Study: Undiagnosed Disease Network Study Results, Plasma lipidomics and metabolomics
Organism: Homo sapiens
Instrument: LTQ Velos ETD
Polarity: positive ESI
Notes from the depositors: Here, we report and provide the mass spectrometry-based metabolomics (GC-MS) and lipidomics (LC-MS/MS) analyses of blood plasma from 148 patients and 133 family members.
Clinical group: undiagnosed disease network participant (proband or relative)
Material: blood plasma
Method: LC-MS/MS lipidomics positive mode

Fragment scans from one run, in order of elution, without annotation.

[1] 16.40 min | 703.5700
184.0820:999
185.0735:248
186.0801:82
684.6692:60
685.6513:113

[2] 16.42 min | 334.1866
97.1272:267
99.1222:177
115.1028:240
123.0815:250
149.1298:185
151.1283:65
155.1378:103
157.0845:295
167.1669:152
169.1508:295
171.1212:331
202.1532:71
215.1409:359
222.1747:57
257.1808:108
262.2020:57
274.2766:229
275.2103:57
276.1014:76
299.0242:180
316.3450:760
317.2704:999

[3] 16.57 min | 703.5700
184.0370:999
185.0352:288
186.0840:107
684.4819:39
685.5499:147
686.5364:20

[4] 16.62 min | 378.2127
85.0602:122
95.1167:110
97.0898:384
98.1245:102
99.0467:538
111.1132:196
113.1352:471
115.1379:415
123.0951:347
141.1302:380
142.1469:137
157.1705:373
192.2072:108
195.2278:127
231.1231:91
248.2654:405
318.2169:149
320.3077:151
332.2606:95
343.2378:179
360.3029:818
361.2330:999

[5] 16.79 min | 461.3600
83.1010:62
99.1220:363
113.0844:87
141.0818:753
149.0354:70
155.1379:589
255.1363:28
289.0955:999
303.1232:849
307.2054:261
321.2600:185
329.2398:22
331.2087:26
373.2950:27
401.2340:70
403.3185:35
417.3028:31
425.3044:23
443.2932:258
444.2285:126

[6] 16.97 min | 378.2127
95.0273:135
97.0332:248
99.0104:557
101.0974:294
111.0499:164
113.0301:487
115.0100:505
123.0849:299
136.9532:127
141.1218:347
142.1437:119
157.1402:487
181.2336:108
231.0125:196
242.8821:126
248.1994:450
318.2365:256
320.2943:227
342.2781:115
343.2983:126
360.2173:950
361.1813:999

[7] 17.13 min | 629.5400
203.1982:37
204.1779:26
269.2600:62
270.2649:64
341.3675:763
342.3448:999
343.3151:244
344.2199:24
396.3699:20

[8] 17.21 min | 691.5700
125.0000:41
184.0736:999
185.0772:264
186.0778:112

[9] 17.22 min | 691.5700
184.0650:999
185.0379:272
186.0417:92
593.6414:23
672.5655:45
673.5895:119

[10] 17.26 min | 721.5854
184.0334:999
597.5643:35
661.4593:54
703.6083:60

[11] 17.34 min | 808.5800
184.1057:999
185.0395:168
186.0358:21

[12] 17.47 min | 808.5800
184.0752:999
185.0634:174
186.0962:31

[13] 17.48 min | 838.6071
184.2105:31
502.4558:73
524.3503:37
584.4968:37
653.6023:999
708.5353:28
740.8329:31
745.2552:21
750.5258:25
778.5741:101
779.6035:143
780.7012:722
803.6608:64
820.8177:40
821.6221:25

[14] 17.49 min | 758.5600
184.0347:999
185.0413:244
186.0605:69

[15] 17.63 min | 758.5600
184.0374:999
185.0410:251
186.0792:71
699.5790:25

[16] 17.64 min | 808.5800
184.0257:999
185.0034:170
186.0506:26
624.5620:28
747.5808:60
748.5524:282
749.6291:59
808.5832:31

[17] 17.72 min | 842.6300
464.4274:26
502.3302:32
503.3109:25
504.5140:25
600.3171:40
659.5267:46
782.4959:52
783.5520:152
784.5944:271
804.5836:999
805.5895:284
806.6908:22
824.6339:58
825.6006:44
833.9235:25

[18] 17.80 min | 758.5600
184.0272:999
185.0254:234
186.0280:84

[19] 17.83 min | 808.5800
184.0540:999
184.9976:172
186.0401:26
624.5170:38
747.5883:82
748.5704:454
749.5488:155

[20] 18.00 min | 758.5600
184.0713:999
185.0518:230
186.0475:78

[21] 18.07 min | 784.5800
184.0733:999
185.0593:195
186.0276:40
724.5251:98
725.5013:120
767.5987:22

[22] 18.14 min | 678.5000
95.0852:34
109.1013:24
121.1016:23
133.0858:28
184.0735:107
209.1907:39
210.1929:36
253.2531:27
254.2561:23
284.2292:24
535.4692:113
536.4764:128
537.4784:999
678.4921:35

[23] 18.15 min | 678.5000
535.5796:123
536.7344:235
537.4839:999

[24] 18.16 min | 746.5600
184.0650:999
185.0596:278
186.0647:102
362.2631:112
385.2899:43
547.2714:21
622.5734:256
728.1521:26
728.7635:61
729.6127:116

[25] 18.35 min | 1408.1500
685.5819:24
686.6997:25
703.6555:867
704.5782:999
705.5206:221
717.5956:36
718.5999:46
886.7192:594
887.6589:853
888.6100:204

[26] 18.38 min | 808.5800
184.0779:999
185.0373:177
186.0428:26

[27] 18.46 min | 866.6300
281.1532:22
522.7121:24
734.6801:24
735.7112:50
773.2253:34
806.7589:42
807.6394:211
808.6728:999
828.5801:79
829.5502:56
836.3888:26
848.8015:91

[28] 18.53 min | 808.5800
184.0705:999
185.0698:127
186.1336:27

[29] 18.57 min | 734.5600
184.0511:999
185.0438:257
186.0596:106

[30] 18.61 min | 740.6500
184.0597:999
185.0345:235
186.0409:82
599.6260:22
710.8492:144
722.7330:138

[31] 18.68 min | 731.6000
184.1036:999
185.0943:299
186.0882:113
713.5889:163

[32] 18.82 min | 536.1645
147.0658:145
149.0450:529
167.0557:65
221.0846:134
223.0637:105
225.0430:35
239.0952:44
281.0512:999
299.0620:750
326.9660:127
341.0179:150
344.9768:155
355.0714:34
359.0288:119
415.0370:561
503.1085:30

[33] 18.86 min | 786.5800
124.9999:44
184.0735:999
185.0771:409
186.0778:402
187.0813:79
645.4842:23

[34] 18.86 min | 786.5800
184.0360:999
185.0606:393
186.0645:347
187.0345:89
645.5945:115
743.5268:157

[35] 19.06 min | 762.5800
124.9997:45
184.0735:999
185.0771:435
186.0777:459
187.0814:101

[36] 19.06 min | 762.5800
184.0775:999
185.0635:480
186.0421:555
187.1305:126
188.1158:32

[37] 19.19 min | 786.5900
184.0541:999
185.0391:171
186.1226:33

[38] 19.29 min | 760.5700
184.0429:999
185.0496:273
186.0506:100

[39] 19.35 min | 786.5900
184.0858:999
185.0582:184
186.0803:32

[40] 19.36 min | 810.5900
184.0817:999
185.0663:172
186.1384:35
626.6777:28
749.7198:63
750.6140:271
751.6510:79

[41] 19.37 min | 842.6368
146.9820:315
181.0343:29
184.0735:325
322.8145:36
368.3031:27
544.5499:30
637.5201:169
659.5020:999
766.3881:31
783.5060:105

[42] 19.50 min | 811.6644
184.0303:999
185.0619:144
186.0153:45
753.6494:398

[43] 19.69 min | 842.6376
96.8853:39
146.9825:58
184.0735:999
222.8776:35
266.2076:40
287.7179:38
409.0051:46
486.1878:33
539.2671:40
582.6934:42
659.5267:151
783.5275:126

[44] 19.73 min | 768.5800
184.0331:999
185.0347:183
186.0575:44
526.3257:33
527.3167:79
528.4153:27
709.5193:42

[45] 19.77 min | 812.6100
184.0465:999
185.0424:170
186.0554:21

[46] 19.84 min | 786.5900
184.0606:999
185.0477:182
186.0741:33
743.4762:84
786.6016:129

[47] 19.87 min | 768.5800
184.0605:999
185.0829:193
186.0480:60
526.4224:33
527.3644:67
528.4540:35
587.7158:24
709.6299:26

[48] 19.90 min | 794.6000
184.0694:999
185.0585:163
186.0701:23
526.4077:30
527.3860:59
553.4352:27
611.5595:34
735.5981:209

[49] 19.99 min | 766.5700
184.0773:868
526.3354:89
586.6683:29
625.5602:968
705.5967:84
706.5464:999
707.5361:584

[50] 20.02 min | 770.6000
184.0923:999
185.0352:189
186.0329:35

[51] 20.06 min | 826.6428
183.9832:173
462.3423:145
463.2264:46
464.3497:238
520.3865:57
643.5652:61
655.6038:44
691.3127:49
723.7316:49
761.8444:133
764.7094:67
766.2982:104
767.5172:999
768.5109:643
780.6023:43
791.6884:87
794.8688:69
795.6494:77
796.8703:68
803.4647:58
808.7678:225
809.6950:71

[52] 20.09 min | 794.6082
184.0467:999
611.6008:120
734.8243:54
735.6119:782

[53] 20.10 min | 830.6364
98.9848:34
99.9422:50
122.9828:37
146.9818:221
162.9558:57
184.0734:947
185.0764:86
445.2701:57
490.5941:39
646.5522:186
647.4233:76
647.5598:999
654.9550:53
692.7272:44
743.3657:47
771.5583:193
782.4907:39

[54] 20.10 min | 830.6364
184.1444:21
504.4496:27
647.6512:75
770.5274:44
771.5339:999
772.5933:191
790.7114:47
791.6736:25
794.6788:44
812.6890:24

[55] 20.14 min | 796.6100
184.1067:999
185.0371:161
186.0382:24
736.5482:106
737.5376:30

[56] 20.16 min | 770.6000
184.0593:999
185.0609:230
186.0535:68

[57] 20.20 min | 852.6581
307.1505:27
490.4686:85
507.5903:26
596.5354:36
611.4986:23
669.7261:99
670.7209:34
690.7548:31
710.9909:41
711.7733:100
713.0869:33
735.7723:52
792.5940:23
793.7126:541
794.7509:999
816.8011:97
817.7880:24
818.7252:25
823.8369:38
833.8907:47
834.9376:50
835.7826:68

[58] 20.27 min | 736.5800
124.9999:35
184.0735:999
185.0771:245
186.0777:103

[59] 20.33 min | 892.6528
490.4674:24
760.9600:27
761.7254:136
833.6819:54
834.7172:999
874.7806:27

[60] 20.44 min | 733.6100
184.0733:999
185.0770:244
186.0778:101
